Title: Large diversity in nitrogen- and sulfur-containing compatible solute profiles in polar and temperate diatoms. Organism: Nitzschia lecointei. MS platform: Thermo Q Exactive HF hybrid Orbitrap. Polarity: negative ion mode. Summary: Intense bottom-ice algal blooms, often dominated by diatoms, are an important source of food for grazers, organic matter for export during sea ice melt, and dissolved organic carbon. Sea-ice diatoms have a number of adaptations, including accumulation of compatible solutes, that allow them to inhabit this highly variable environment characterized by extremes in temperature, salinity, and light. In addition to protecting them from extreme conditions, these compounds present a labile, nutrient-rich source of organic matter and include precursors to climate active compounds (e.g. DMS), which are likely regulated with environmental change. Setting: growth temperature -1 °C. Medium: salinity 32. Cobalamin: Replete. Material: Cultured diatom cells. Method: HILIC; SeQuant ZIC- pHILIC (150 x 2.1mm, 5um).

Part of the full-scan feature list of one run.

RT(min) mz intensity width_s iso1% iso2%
17.64 60.947 4.5e5 32 - -
17.64 61.027 3.2e5 20 - -
17.66 280.906 1.1e5 6 - -
17.67 227.435 1.9e5 9 - -
17.69 158.934 1.2e5 15 - -
17.71 222.915 1.4e5 21 - -
17.72 122.967 9.0e4 9 - -
17.74 157.123 1.9e5 118 - -
17.75 60.957 3.7e5 15 - -
17.75 115.075 1.2e5 9 - -
17.77 133.051 5.9e5 11 - -
17.77 107.043 4.9e5 8 - -
17.77 61.115 4.8e5 18 - -
17.77 119.024 2.3e5 9 - -
17.77 162.959 1.2e5 24 - -
17.77 95.979 1.0e5 13 - -
17.79 130.040 6.9e5 9 - -
17.79 90.009 6.3e5 5 - -
17.79 150.066 6.2e5 6 - -
17.79 118.040 6.0e5 11 - -
17.79 123.055 5.6e5 7 - -
17.79 175.062 5.4e5 8 - -
17.79 159.067 5.3e5 7 - -
17.79 121.040 4.3e5 8 - -
17.79 162.066 4.0e5 9 - -
17.79 93.008 3.9e5 16 - -
17.79 198.078 3.8e5 8 - -
17.79 160.051 3.7e5 7 - -
17.79 189.078 3.6e5 8 - -
17.79 177.078 3.5e5 9 - -
17.79 173.082 2.9e5 7 - -
17.79 161.045 2.8e5 11 - -
17.79 89.013 2.6e5 8 - -
17.79 184.062 2.5e5 6 - -
17.79 202.073 2.4e5 15 - -
17.79 140.046 2.2e5 4 - -
17.79 94.029 2.1e5 20 - -
17.79 172.062 1.9e5 9 - -
17.79 113.035 1.8e5 12 - -
17.79 123.019 1.8e5 12 - -
17.79 61.009 1.6e5 11 - -
17.79 150.030 1.5e5 5 - -
17.79 134.071 1.5e5 19 - -
17.79 108.056 1.3e5 8 - -
17.79 210.078 1.1e5 8 - -
17.80 107.024 4.7e5 9 - -
17.80 61.007 2.5e5 12 - -
17.80 96.056 1.7e5 39 - -
17.80 100.039 1.2e5 14 - -
17.82 165.077 1.4e5 8 - -
17.82 110.024 1.3e5 10 - -
17.82 72.992 1.2e5 17 - -
17.82 101.060 8.6e4 10 - -
17.83 227.431 2.0e5 12 - -
17.86 61.017 5.3e5 9 - -
17.86 214.080 2.4e5 27 - -
17.88 98.035 1.1e5 9 - -
17.90 114.935 1.5e5 8 - -
17.90 63.999 1.4e5 15 - -
17.90 228.070 1.0e5 5 - -
17.91 120.019 1.4e5 14 - -
17.91 88.003 1.3e5 16 - -
17.94 121.028 1.5e5 26 - -
17.94 188.954 1.3e5 77 - -
17.96 166.061 1.4e5 9 - -
17.96 107.037 1.2e5 7 - -
17.96 283.637 8.7e4 12 - -
17.99 114.055 1.3e5 21 - -
17.99 171.011 9.7e4 26 - -
18.05 98.955 1.5e5 71 - -
18.07 61.115 5.0e5 24 - -
18.07 60.978 1.5e5 12 - -
18.07 101.060 1.2e5 6 - -
18.08 108.056 2.3e5 18 - -
18.08 61.998 2.1e5 22 - -
18.08 115.039 9.5e4 22 - -
18.10 190.073 2.4e5 11 - -
18.10 113.023 1.1e5 31 - -
18.12 134.035 7.4e5 5 - -
18.12 171.067 7.1e5 6 - -
18.12 159.067 6.5e5 5 - -
18.12 118.040 5.9e5 6 - -
18.12 123.055 5.3e5 5 - -
18.12 175.062 5.2e5 6 - -
18.12 110.035 5.2e5 9 - -
18.12 133.051 4.3e5 6 - -
18.12 186.078 4.2e5 5 - -
18.12 147.067 3.9e5 7 - -
18.12 93.008 3.9e5 11 - -
18.12 162.066 3.9e5 7 - -
18.12 137.035 3.8e5 5 - -
18.12 152.046 2.6e5 4 - -
18.12 146.071 2.5e5 27 - -
18.12 214.080 2.4e5 14 - -
18.12 173.046 2.2e5 18 - -
18.12 123.019 2.0e5 16 - -
18.12 173.082 1.9e5 9 - -
18.12 75.993 1.9e5 95 - -
18.12 146.035 1.8e5 9 - -
18.12 178.062 1.7e5 9 - -
18.12 191.057 1.7e5 9 - -
18.12 72.008 1.6e5 9 - -
18.12 134.071 1.5e5 18 - -
18.12 165.077 1.5e5 13 - -
18.12 84.008 1.3e5 15 - -
18.13 90.009 5.3e5 11 - -
18.13 160.051 3.8e5 8 - -
18.13 189.078 3.5e5 8 - -
18.13 187.062 3.4e5 9 - -
18.13 144.056 3.2e5 14 - -
18.13 119.024 3.1e5 9 - -
18.13 202.073 2.9e5 9 - -
18.13 133.040 2.8e5 11 - -
18.13 201.078 2.3e5 11 - -
18.13 135.055 2.2e5 22 - -
18.13 89.013 2.2e5 16 - -
18.13 161.082 2.1e5 8 - -
18.13 94.029 1.8e5 11 - -
18.13 227.434 1.5e5 19 - -
18.13 150.030 1.5e5 6 - -
18.13 213.088 1.4e5 7 - -
18.13 110.024 1.3e5 9 - -
18.13 228.070 1.2e5 7 - -
18.13 94.992 1.2e5 10 - -
18.18 280.906 1.2e5 9 - -
18.18 115.075 9.9e4 14 - -
18.20 95.024 5.6e5 6 - -
18.20 108.019 5.1e5 4 - -
18.20 65.997 5.0e5 6 - -
18.20 124.051 4.7e5 4 - -
18.20 69.008 4.3e5 6 - -
18.20 111.055 4.1e5 9 - -
18.20 111.019 3.7e5 5 - -
18.20 113.034 2.6e5 9 - -
18.20 67.029 2.2e5 5 - -
18.20 138.030 2.0e5 13 - -
18.20 72.992 1.5e5 17 - -
18.20 135.030 1.5e5 8 - -
18.20 249.970 8.5e4 6 - -
18.24 227.430 2.1e5 21 - -
18.24 143.107 1.2e5 11 - -
18.24 84.019 1.2e5 24 - -
18.32 157.051 5.6e5 6 - -
18.32 90.009 5.1e5 4 - -
18.32 133.040 2.7e5 5 - -
18.32 60.957 2.4e5 7 - -
18.34 145.097 4.3e5 33 - -
18.34 121.028 1.7e5 53 - -
18.34 72.008 1.2e5 4 - -
18.35 60.957 3.3e5 72 - -
18.35 222.915 1.7e5 19 - -
18.35 337.906 1.5e5 35 - -
18.38 89.023 1.1e5 18 - -
18.38 94.992 9.6e4 6 - -
18.40 61.017 6.7e5 3 - -
18.40 61.115 4.8e5 41 - -
18.40 61.009 1.4e5 10 - -
18.43 61.002 6.8e5 7 - -
18.43 61.027 3.2e5 58 - -
18.43 283.638 8.1e4 19 - -
18.45 238.949 1.6e5 35 - -
18.45 272.924 1.0e5 9 - -
18.46 60.979 3.0e5 7 - -
18.46 65.997 2.4e5 11 - -
18.46 61.005 2.0e5 7 - -
18.46 143.107 1.5e5 12 - -
18.48 227.431 2.0e5 23 - -
18.48 141.000 1.4e5 136 - -
18.51 246.930 1.8e5 62 - -
18.53 190.073 1.6e5 9 - -
18.53 133.984 1.0e5 9 - -
18.53 140.046 9.5e4 9 - -
18.54 157.123 1.8e5 25 - -
18.54 134.981 1.1e5 15 - -
18.56 162.959 1.3e5 10 - -
18.61 87.019 1.5e5 62 - -
18.61 249.970 1.4e5 24 - -
18.61 72.992 1.3e5 9 - -
18.62 117.018 1.3e5 10 - -
18.62 98.955 1.2e5 15 - -
18.64 90.009 5.6e5 13 - -
18.64 150.030 1.7e5 18 - -
18.64 138.030 1.7e5 19 - -
18.65 60.967 7.4e5 6 - -
18.65 99.008 1.2e5 14 - -
18.67 130.040 7.2e5 8 - -
18.67 61.017 5.1e5 23 - -
18.67 173.046 2.4e5 14 - -
18.67 172.062 2.2e5 22 - -
18.67 135.055 1.8e5 21 - -
18.67 174.067 1.5e5 20 - -
18.67 133.059 1.4e5 8 - -
18.67 205.073 1.3e5 6 - -
18.67 132.019 1.1e5 9 - -
18.68 157.051 5.7e5 10 - -
18.68 201.078 2.5e5 6 - -
18.68 61.008 2.0e5 13 - -
18.68 108.056 1.9e5 12 - -
18.68 69.008 1.8e5 8 - -
18.68 85.028 1.2e5 13 - -
18.68 198.955 9.9e4 5 - -
18.70 118.040 7.2e5 10 - -
18.70 173.083 2.6e5 8 - -
18.71 72.008 1.8e5 56 - -
18.73 96.968 1.4e5 77 - -
18.73 174.101 1.3e5 15 - -
18.76 174.107 4.0e5 24 - -
18.76 114.055 1.6e5 110 - -
18.78 76.003 1.8e5 5 - -
18.78 84.008 1.4e5 15 - -
18.78 319.049 8.0e4 10 - -
18.79 110.035 7.3e5 4 - -
18.79 82.040 7.2e5 4 - -
18.79 175.062 6.7e5 4 - -
18.79 171.067 6.5e5 4 - -
18.79 123.055 6.3e5 4 - -
18.79 124.051 6.3e5 4 - -
18.79 159.067 6.2e5 5 - -
18.79 150.066 6.1e5 4 - -
18.79 65.997 5.9e5 6 - -
18.79 121.040 5.4e5 4 - -
18.79 149.046 5.1e5 4 - -
18.79 187.062 5.0e5 4 - -
18.79 147.067 4.8e5 4 - -
18.79 133.051 4.8e5 5 - -
18.79 137.035 4.6e5 5 - -
18.79 93.008 4.6e5 5 - -
18.79 125.035 4.6e5 4 - -
18.79 189.078 4.4e5 5 - -
18.79 162.066 4.3e5 5 - -
18.79 90.009 4.2e5 5 - -
18.79 111.055 4.1e5 5 - -
18.79 186.078 4.1e5 16 - -
18.79 108.019 4.0e5 6 - -
18.79 99.019 3.8e5 5 - -
18.79 97.040 3.6e5 12 - -
18.79 161.046 3.5e5 5 - -
18.79 113.035 3.4e5 4 - -
18.79 160.051 3.3e5 4 - -
18.79 133.040 3.3e5 5 - -
18.79 111.019 3.1e5 17 - -
18.79 139.050 2.9e5 11 - -
18.79 140.046 2.8e5 9 - -
18.79 116.024 2.8e5 5 - -
18.79 119.024 2.7e5 5 - -
18.79 120.019 2.6e5 4 - -
18.79 216.089 2.5e5 5 - -
18.79 127.050 2.4e5 7 - -
18.79 198.078 2.4e5 6 - -
18.79 152.046 2.4e5 18 - -
18.79 166.061 2.4e5 13 - -
18.79 164.046 2.3e5 29 - -
18.79 184.062 2.3e5 13 - -
18.79 146.071 2.3e5 5 - -
18.79 96.056 2.2e5 23 - -
18.79 146.035 2.2e5 22 - -
18.79 190.073 2.1e5 14 - -
18.79 123.019 2.0e5 11 - -
18.79 94.004 1.9e5 10 - -
18.79 134.071 1.9e5 24 - -
18.79 84.019 1.8e5 10 - -
18.79 110.024 1.7e5 29 - -
18.79 98.035 1.7e5 14 - -
18.79 112.039 1.7e5 9 - -
18.79 165.040 1.2e5 11 - -
18.79 101.060 1.1e5 10 - -
18.81 60.975 1.6e5 5 - -
18.82 156.077 1.8e5 25 - -
18.82 96.969 1.6e5 12 - -
18.82 228.070 1.3e5 16 - -
18.82 143.107 1.1e5 5 - -
18.84 61.004 2.9e5 19 - -
18.84 60.973 1.7e5 29 - -
18.85 61.017 4.7e5 10 - -
18.85 253.077 2.3e5 31 - -
18.85 61.004 1.7e5 5 - -
18.85 112.998 1.5e5 5 - -
18.85 229.062 1.4e5 24 - -
18.85 89.023 1.2e5 9 - -
18.87 61.009 1.7e5 29 - -
18.87 111.008 1.0e5 5 - -
18.90 113.023 9.6e4 14 - -
18.90 132.085 9.2e4 6 - -
18.91 60.869 4.7e5 37 - -
18.91 89.013 1.5e5 6 - -
18.91 166.054 1.3e5 20 - -
18.93 90.009 4.2e5 3 - -
18.93 80.011 8.6e4 7 - -
18.95 133.040 1.9e5 6 - -
18.95 144.056 1.5e5 8 - -
18.95 201.078 1.2e5 5 - -
18.95 115.075 1.1e5 7 - -
18.95 133.059 9.2e4 9 - -
18.96 178.059 2.1e5 29 - -
18.96 271.075 1.1e5 8 - -
18.96 249.970 1.0e5 7 - -
18.98 195.086 3.9e5 32 - -
18.99 171.011 1.6e5 56 - -
19.01 66.009 7.3e5 5 - -
19.01 108.019 5.5e5 5 - -
19.01 140.046 2.3e5 9 - -
19.01 69.008 2.2e5 9 - -
19.01 116.024 2.1e5 5 - -
19.02 119.024 1.8e5 8 - -
19.02 165.077 1.2e5 5 - -
19.04 75.993 1.8e5 37 - -
19.04 115.075 1.1e5 5 - -
19.05 115.039 1.5e5 50 - -
19.05 72.992 1.5e5 10 - -
19.05 235.079 1.2e5 9 - -
19.05 157.011 1.1e5 12 - -
19.05 196.057 1.1e5 6 - -
19.08 61.115 3.8e5 7 - -
19.10 213.083 2.0e5 10 - -
19.10 111.008 1.1e5 6 - -
19.11 99.008 1.1e5 6 - -
19.13 61.027 3.0e5 23 - -
19.13 249.970 1.1e5 12 - -
19.14 117.018 1.7e5 29 - -
19.16 110.035 4.4e5 5 - -
19.16 95.024 4.4e5 6 - -
19.16 61.004 3.0e5 10 - -
19.16 164.046 2.4e5 38 - -
19.16 61.005 2.0e5 11 - -
19.16 94.029 1.9e5 8 - -
19.16 100.039 1.7e5 90 - -
19.16 123.019 1.5e5 17 - -
19.16 179.057 1.5e5 23 - -
19.16 110.024 1.1e5 13 - -
19.16 91.021 1.0e5 16 - -
19.18 60.979 3.0e5 31 - -
19.18 127.050 1.5e5 29 - -
19.18 228.070 1.1e5 16 - -
19.18 184.062 9.1e4 4 - -
19.19 96.056 1.4e5 8 - -
19.21 60.957 3.1e5 19 - -
19.21 61.005 2.1e5 10 - -
19.21 121.028 1.4e5 15 - -
19.21 165.040 1.0e5 14 - -
19.21 228.089 9.6e4 10 - -
19.22 61.115 4.7e5 13 - -
19.22 89.013 1.3e5 6 - -
19.25 75.993 1.7e5 4 - -
19.27 82.029 6.4e5 11 - -
19.27 65.997 6.3e5 5 - -
19.27 124.051 4.7e5 5 - -
19.27 111.055 4.6e5 4 - -
19.27 108.019 3.5e5 5 - -
19.27 140.046 2.0e5 22 - -
19.27 198.078 1.9e5 16 - -
19.27 110.043 1.8e5 16 - -
19.27 190.073 1.8e5 9 - -
19.27 146.035 1.6e5 9 - -
19.27 63.999 1.3e5 8 - -
19.27 138.030 1.3e5 12 - -
19.28 89.023 1.4e5 16 - -
19.30 61.027 2.8e5 41 - -
19.30 337.906 1.3e5 26 - -
19.31 112.998 1.4e5 33 - -
19.35 246.930 1.3e5 15 - -
19.38 96.056 1.6e5 9 - -
19.38 205.073 1.5e5 8 - -
19.38 107.037 1.3e5 6 - -
19.38 88.003 1.2e5 24 - -
19.38 190.974 1.2e5 12 - -
19.39 94.992 1.2e5 7 - -
19.41 119.024 3.5e5 11 - -
19.41 61.115 3.2e5 6 - -
19.41 128.034 1.6e5 15 - -
19.41 185.083 1.3e5 8 - -
19.41 253.077 1.1e5 4 - -
19.42 131.035 7.4e5 11 - -
19.42 90.009 6.6e5 5 - -
19.42 93.008 5.3e5 10 - -
19.42 116.024 3.1e5 8 - -
19.42 144.056 2.5e5 12 - -
19.42 89.013 2.4e5 9 - -
19.42 61.010 1.8e5 19 - -
19.42 228.070 1.2e5 10 - -
19.42 166.054 1.2e5 23 - -
19.42 112.039 1.0e5 9 - -
19.44 214.080 2.2e5 92 - -
19.44 85.028 1.1e5 7 - -
19.45 108.039 1.1e5 14 - -
19.45 165.077 1.1e5 9 - -
19.45 113.023 9.9e4 8 - -
19.49 108.019 5.0e5 8 - -
19.49 173.082 2.0e5 18 - -
19.49 119.060 9.3e4 7 - -
19.50 123.019 1.4e5 12 - -
19.53 165.019 1.7e5 73 - -
19.55 61.004 1.9e5 24 - -
19.56 146.035 1.9e5 19 - -
19.56 228.089 1.4e5 17 - -
19.56 203.093 1.2e5 8 - -
19.58 61.017 3.9e5 13 - -
19.60 61.017 7.1e5 7 - -
19.60 61.027 2.9e5 26 - -
19.60 201.078 1.7e5 7 - -
19.60 176.932 1.7e5 24 - -
